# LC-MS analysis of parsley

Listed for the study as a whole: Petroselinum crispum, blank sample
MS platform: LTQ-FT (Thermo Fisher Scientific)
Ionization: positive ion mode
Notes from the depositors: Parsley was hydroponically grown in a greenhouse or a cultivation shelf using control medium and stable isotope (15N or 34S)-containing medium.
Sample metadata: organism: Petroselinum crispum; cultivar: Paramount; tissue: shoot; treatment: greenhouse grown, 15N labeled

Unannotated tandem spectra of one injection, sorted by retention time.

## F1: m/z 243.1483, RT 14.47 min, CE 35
tall (50-100%): [197.0783]
medium (15-50%): [84.9089 / 129.0617 / 225.0842]
short (0-15%): [145.1140 / 215.0426]

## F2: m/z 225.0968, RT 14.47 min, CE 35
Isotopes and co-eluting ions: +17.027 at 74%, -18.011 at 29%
tall (50-100%): [179.0123 / 206.9740]
medium (15-50%): [164.9786 / 188.9746]
short (0-15%): [104.8938 / 121.0145 / 147.0203 / 151.0226 / 163.0159 / 169.1833 / 181.1418 / 183.9366 / 189.8094 / 197.0629 / 201.9332 / 208.0066 / 209.1089]

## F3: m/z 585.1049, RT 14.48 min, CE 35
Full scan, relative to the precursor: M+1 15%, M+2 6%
tall (50-100%): [382.0732 / 567.4747]
medium (15-50%): [305.9046 / 381.1985 / 387.8996 / 404.7610 / 405.8275 / 415.1276 / 424.1396 / 495.2137 / 520.1260 / 568.2602]
short (0-15%): [201.0284 / 263.9641 / 276.2645 / 282.2263 / 312.7965 / 321.1052 / 334.1736 / 345.0900 / 345.9575 / 364.0311 / 393.9089 / 422.9816 / 450.2376 / 453.2729 / 454.0496 / 456.0417 / 550.3578 / 554.3521 / 568.8613]

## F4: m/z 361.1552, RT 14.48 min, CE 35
tall (50-100%): [199.0398 / 269.0480 / 324.9829 / 342.9793]
medium (15-50%): [317.1530 / 325.8968 / 343.8714]
short (0-15%): [137.0524 / 180.0385 / 181.0583 / 187.1588 / 196.9977 / 197.8766 / 244.9595 / 254.8318 / 259.0082 / 259.7874 / 263.1165 / 271.0358 / 272.8731 / 282.9705 / 301.0142 / 308.0082 / 314.8102 / 315.9532 / 323.9950 / 351.8629]

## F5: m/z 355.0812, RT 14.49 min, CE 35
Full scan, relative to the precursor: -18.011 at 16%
tall (50-100%): [337.1220]
medium (15-50%): [151.0314 / 175.1030 / 313.3490 / 331.0503 / 331.6666]
short (0-15%): [111.1393 / 119.0478 / 132.9407 / 141.0982 / 149.0699 / 157.0188 / 181.0396 / 193.2129 / 195.1045 / 206.9903 / 221.0507 / 224.8514 / 235.0302 / 253.1692 / 265.0330 / 279.0661 / 283.1826 / 290.8906 / 293.0918 / 308.8867 / 310.8662 / 319.0283]

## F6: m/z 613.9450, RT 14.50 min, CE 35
tall (50-100%): [409.0749 / 410.1452]
medium (15-50%): [438.0927 / 596.2335]
short (0-15%): [213.1357 / 215.8896 / 240.9116 / 269.1372 / 284.0519 / 318.0698 / 319.0366 / 321.1112 / 356.1198 / 358.8566 / 391.0945 / 392.0217 / 404.0844 / 407.1585 / 422.2496 / 431.7534 / 437.3347 / 440.0937 / 479.2201 / 480.2109 / 482.9954 / 484.0532 / 508.0661 / 512.2489 / 515.4167 / 554.3275 / 577.1713 / 595.1185]

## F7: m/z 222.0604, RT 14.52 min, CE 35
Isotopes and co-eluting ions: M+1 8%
tall (50-100%): [186.8167 / 187.9050]
medium (15-50%): [204.8904]
short (0-15%): [112.9914 / 168.9014 / 169.9742 / 205.8092 / 207.0459]

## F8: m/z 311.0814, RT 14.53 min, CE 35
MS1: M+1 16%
tall (50-100%): [180.9419]
medium (15-50%): [162.9453 / 234.9654]
short (0-15%): [293.1198]

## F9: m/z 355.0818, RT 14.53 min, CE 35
tall (50-100%): [151.0086 / 326.3770 / 337.0325]
medium (15-50%): [174.9671 / 225.1099 / 319.0306]
short (0-15%): [145.0595 / 149.0596 / 156.9215 / 181.0883 / 193.1276 / 194.9900 / 206.9955 / 233.0728 / 264.7913 / 266.9039 / 277.0303 / 293.1345 / 295.3503 / 313.2780 / 327.2083 / 330.9852 / 335.2002]

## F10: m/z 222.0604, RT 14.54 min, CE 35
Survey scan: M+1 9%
tall (50-100%): [186.7986 / 187.8640]
medium (15-50%): [204.8770]
short (0-15%): [112.8926 / 152.0146 / 168.9883 / 170.0142 / 195.1789 / 205.8044 / 206.9913]

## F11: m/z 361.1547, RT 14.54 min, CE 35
tall (50-100%): [199.1033 / 269.0615 / 343.0582]
medium (15-50%): [231.0732 / 315.1728 / 325.3362 / 326.0469]
short (0-15%): [161.0677 / 244.9071 / 247.0558 / 259.0516 / 270.8873 / 288.9947 / 301.1103 / 317.0188 / 332.9833 / 342.2922 / 343.8775 / 354.7519]

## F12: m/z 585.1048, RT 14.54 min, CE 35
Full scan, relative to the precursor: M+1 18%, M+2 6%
tall (50-100%): [382.1321]
medium (15-50%): [409.8300 / 488.1399 / 496.4569 / 540.4990 / 549.8353 / 567.9996]
short (0-15%): [280.1554 / 291.2000 / 303.0472 / 331.9234 / 362.0683 / 363.8851 / 394.0143 / 419.3641 / 423.1163 / 453.6542 / 454.4937 / 493.2116 / 511.3381 / 524.0303 / 568.9767 / 570.8000]

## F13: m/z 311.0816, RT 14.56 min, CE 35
tall (50-100%): [180.9805]
medium (15-50%): [162.9183]
short (0-15%): [235.0983 / 293.0706]

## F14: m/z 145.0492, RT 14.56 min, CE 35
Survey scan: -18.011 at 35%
tall (50-100%): [126.9174]
medium (15-50%): [98.9665]

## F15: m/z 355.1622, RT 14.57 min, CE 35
tall (50-100%): [151.1022 / 175.0447 / 326.6810 / 337.0458]
medium (15-50%): [248.8535 / 267.0807 / 295.3557 / 309.1903 / 319.1382]
short (0-15%): [119.0790 / 133.0884 / 143.1453 / 148.9657 / 157.0353 / 162.9014 / 181.1467 / 183.0286 / 192.8876 / 195.1072 / 205.1087 / 218.7562 / 235.0313 / 237.0407 / 253.1364 / 257.2566 / 274.2893 / 283.0270 / 285.0958 / 293.2545 / 297.1799 / 301.2190 / 308.3443 / 320.3694 / 324.7938 / 331.1837 / 345.8017]

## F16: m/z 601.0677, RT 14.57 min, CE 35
tall (50-100%): [439.0087]
medium (15-50%): [378.9077 / 396.9679 / 421.0083]
short (0-15%): [277.0121 / 307.1381 / 318.9783 / 403.0046 / 582.8478]

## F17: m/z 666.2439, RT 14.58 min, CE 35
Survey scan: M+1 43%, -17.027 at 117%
tall (50-100%): [648.3961]
medium (15-50%): [366.8550 / 474.1469 / 561.7887 / 649.0955]
short (0-15%): [264.8304 / 281.3183 / 307.1945 / 323.4009 / 343.0151 / 379.1238 / 404.8853 / 461.8911 / 462.9338 / 516.5687 / 631.2100 / 647.1063]

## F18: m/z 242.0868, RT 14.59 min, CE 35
tall (50-100%): [195.9641 / 197.0691]
medium (15-50%): [85.0570 / 127.9790 / 129.0701 / 224.0538]
short (0-15%): [84.0116 / 145.0501 / 169.8224 / 206.1877 / 214.1747 / 223.0554 / 225.1396]

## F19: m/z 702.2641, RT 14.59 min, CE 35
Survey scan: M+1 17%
tall (50-100%): [390.0483 / 494.2876 / 549.9097 / 610.4919]
medium (15-50%): [403.2468 / 480.0935 / 526.1639 / 535.3682 / 584.2243 / 683.6301]

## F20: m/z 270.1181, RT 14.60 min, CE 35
tall (50-100%): [153.0497]
medium (15-50%): [224.0808 / 225.1540 / 229.0583 / 252.2634]
short (0-15%): [119.0798 / 120.8780 / 144.9149 / 163.0877 / 177.1755 / 197.1760 / 203.1770 / 223.2180 / 226.0820 / 234.0760 / 240.0331 / 242.0853 / 243.2145 / 252.9846]

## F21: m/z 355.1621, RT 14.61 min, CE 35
tall (50-100%): [151.0636 / 337.1306]
medium (15-50%): [132.9403 / 156.8944 / 175.1438 / 180.9587 / 207.0751 / 283.2283 / 296.9040 / 326.2928 / 327.3713]
short (0-15%): [140.9379 / 163.0445 / 193.0401 / 194.9384 / 225.1346 / 233.2402 / 235.0144 / 263.2010 / 265.0407 / 267.0244 / 269.1592 / 273.9760 / 275.0385 / 287.2870 / 293.2134 / 310.1539 / 311.1027 / 314.2300 / 319.0176 / 325.1616 / 329.9090 / 331.2455]

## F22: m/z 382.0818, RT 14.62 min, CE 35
tall (50-100%): [218.8760 / 252.0942 / 253.1273 / 291.9879 / 320.0526 / 364.0329]
medium (15-50%): [201.0062 / 219.9418 / 233.9861 / 234.9860 / 290.8325 / 338.2944]
short (0-15%): [202.0312 / 216.9692 / 286.1324 / 294.1268 / 300.3244 / 318.2457 / 322.8603 / 335.3411 / 340.8770 / 345.9676 / 364.9643]

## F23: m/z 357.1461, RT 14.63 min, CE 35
tall (50-100%): [195.0524]
medium (15-50%): [177.0317 / 338.4135 / 339.1587]
short (0-15%): [119.0289 / 160.9226 / 217.1232 / 235.0460]

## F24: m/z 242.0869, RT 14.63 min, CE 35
tall (50-100%): [196.0306 / 197.1607]
medium (15-50%): [83.9380 / 84.9314 / 127.9738 / 129.0329 / 224.2444]
short (0-15%): [126.1688 / 144.0835 / 145.0572 / 152.0188 / 157.8300 / 167.9863 / 169.2133 / 169.9641 / 214.1486]

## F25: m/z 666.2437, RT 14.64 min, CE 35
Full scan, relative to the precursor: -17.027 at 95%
tall (50-100%): [648.7578]
medium (15-50%): [419.1660 / 495.5596 / 516.4624 / 573.4265 / 630.7432 / 647.7258]
short (0-15%): [213.1672 / 325.2928 / 360.1959 / 364.6783 / 420.1957 / 429.4885 / 456.7401 / 460.6915 / 464.3354 / 474.6531 / 479.1038 / 497.4692 / 518.2285 / 545.8740 / 590.2438 / 595.1866 / 612.7330 / 631.4574]

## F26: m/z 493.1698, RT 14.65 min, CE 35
tall (50-100%): [151.0378]
medium (15-50%): [475.2296]
short (0-15%): [331.0317 / 361.2422 / 394.9623 / 405.2512 / 446.9087]

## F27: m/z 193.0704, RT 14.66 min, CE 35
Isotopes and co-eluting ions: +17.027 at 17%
tall (50-100%): [146.9191]
medium (15-50%): [156.8970 / 164.8405 / 174.9863]
short (0-15%): [128.9868]

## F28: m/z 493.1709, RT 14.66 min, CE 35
tall (50-100%): [151.0915]
short (0-15%): [313.0746 / 331.2422 / 342.9356 / 362.8879 / 475.2669]

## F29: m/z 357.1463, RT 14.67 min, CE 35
tall (50-100%): [195.1060]
medium (15-50%): [177.0700 / 207.0066 / 339.3483]
short (0-15%): [119.0546 / 132.9135 / 151.1449 / 153.0947 / 161.1163 / 189.0613 / 235.0452 / 296.7400 / 321.1945]

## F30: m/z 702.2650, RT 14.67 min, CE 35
tall (50-100%): [512.1726 / 536.0345 / 684.1460]
medium (15-50%): [433.7677 / 492.2448 / 638.0328 / 657.9681]
short (0-15%): [287.9467 / 525.5189 / 539.8453]

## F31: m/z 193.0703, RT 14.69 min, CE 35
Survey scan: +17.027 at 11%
tall (50-100%): [146.8217]
medium (15-50%): [156.9423 / 174.9567]
short (0-15%): [129.0350 / 165.0180]

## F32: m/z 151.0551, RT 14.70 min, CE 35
tall (50-100%): [132.9359]
medium (15-50%): [104.8560]

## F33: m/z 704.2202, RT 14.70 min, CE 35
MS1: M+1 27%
tall (50-100%): [364.9042]
medium (15-50%): [218.9590 / 287.0843 / 346.9667 / 450.7469 / 520.9325]
short (0-15%): [281.2975 / 302.8865 / 328.9478 / 414.9766 / 503.2443 / 532.9993 / 650.7678 / 668.1402]

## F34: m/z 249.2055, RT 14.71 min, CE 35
tall (50-100%): [231.0499]
medium (15-50%): [173.1153 / 203.0743]
short (0-15%): [117.0783 / 119.0156 / 122.9374 / 159.1111 / 187.0059 / 189.0854 / 193.0436 / 213.0080 / 221.1853 / 233.8069]

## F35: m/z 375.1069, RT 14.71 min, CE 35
tall (50-100%): [213.0255 / 357.0421]
medium (15-50%): [151.0055 / 195.0842 / 279.1410 / 313.1691 / 329.2104 / 339.1666]
short (0-15%): [119.0865 / 125.8468 / 134.8379 / 143.0379 / 149.0040 / 165.1215 / 172.9912 / 182.9918 / 232.9990 / 245.1018 / 259.2063 / 263.1043 / 284.2225 / 300.9906 / 310.8648 / 331.2954 / 332.0236 / 367.1366]

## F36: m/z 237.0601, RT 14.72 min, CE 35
tall (50-100%): [166.0459]
medium (15-50%): [190.9706 / 218.9816]
short (0-15%): [151.0462 / 167.1270 / 177.1063 / 180.1693 / 195.0822 / 221.2370]

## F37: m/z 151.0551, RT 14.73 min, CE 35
tall (50-100%): [132.9420]
medium (15-50%): [104.9362]

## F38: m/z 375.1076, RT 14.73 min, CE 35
tall (50-100%): [213.0219 / 357.1391]
medium (15-50%): [151.1061 / 195.0949 / 253.1974 / 257.0903 / 287.1561 / 313.0373 / 339.1261]
short (0-15%): [201.0337 / 206.1996 / 211.0925 / 243.0474 / 271.0456 / 282.2469 / 296.9535 / 314.9518 / 339.8627]

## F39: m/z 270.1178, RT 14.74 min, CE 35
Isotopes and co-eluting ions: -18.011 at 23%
tall (50-100%): [152.9904]
medium (15-50%): [203.0120 / 229.0785 / 240.0618 / 252.2719]
short (0-15%): [88.1213 / 91.0722 / 94.9549 / 111.1286 / 116.9619 / 135.0580 / 141.1592 / 144.8743 / 163.0528 / 177.0126 / 224.9658 / 225.9246 / 227.0913 / 233.1357 / 243.3027 / 253.0690 / 254.0100]

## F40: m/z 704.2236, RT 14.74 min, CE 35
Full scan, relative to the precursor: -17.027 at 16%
tall (50-100%): [364.8553]
medium (15-50%): [218.9724 / 287.0979 / 329.1019 / 346.9995 / 521.0215]
short (0-15%): [251.2549 / 260.9354 / 269.2610 / 319.1335 / 379.1467 / 396.7437 / 412.9843 / 450.8096 / 457.2108 / 504.9315 / 520.3071 / 570.0277 / 614.4965 / 667.9408]
